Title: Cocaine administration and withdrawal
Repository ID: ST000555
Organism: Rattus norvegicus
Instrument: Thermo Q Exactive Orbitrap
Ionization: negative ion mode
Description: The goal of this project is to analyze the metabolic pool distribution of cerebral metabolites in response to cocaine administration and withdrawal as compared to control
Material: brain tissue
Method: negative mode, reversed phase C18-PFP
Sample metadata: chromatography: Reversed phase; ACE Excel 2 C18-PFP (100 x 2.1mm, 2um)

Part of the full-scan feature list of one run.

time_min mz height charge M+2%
1.42 342.1 6.4e3 - -
1.42 529.0 5.8e3 - -
1.42 563.1 5.8e3 1 -
1.43 116.1 1.6e4 - -
1.43 146.1 7.2e3 - -
1.43 88.1 6.5e3 - -
1.43 374.2 3.4e4 1 13
1.43 476.0 2.7e4 1 9
1.43 281.2 2.6e4 - -
1.43 380.2 2.2e4 - -
1.43 302.1 1.8e4 1 13
1.43 231.1 6.2e3 - -
1.43 371.1 6.0e3 1 -
1.44 160.0 1.2e4 - -
1.45 290.1 1.9e4 1 -
1.45 454.1 1.3e4 1 -
1.45 422.2 8.0e3 - -
1.45 201.2 6.7e3 - -
1.45 351.2 6.6e3 - -
1.46 224.1 1.7e4 - -
1.46 400.1 1.5e4 - -
1.46 317.2 9.8e3 - -
1.46 769.0 9.0e3 1 -
1.46 197.1 6.6e3 - -
1.46 236.1 3.4e4 1 12
1.46 453.2 1.8e4 - -
1.46 484.0 1.4e4 1 -
1.46 272.2 1.4e4 1 -
1.46 506.3 7.5e3 1 -
1.46 389.1 7.1e3 1 -
1.46 472.0 6.7e3 - -
1.46 355.2 6.0e3 - -
1.46 496.0 5.4e3 - -
1.47 440.2 8.5e3 - -
1.47 394.0 8.1e3 - -
1.47 166.1 5.7e3 - -
1.48 167.1 2.7e4 1 -
1.48 256.2 6.4e3 - -
1.49 221.2 3.0e4 1 -
1.49 324.2 2.4e4 1 -
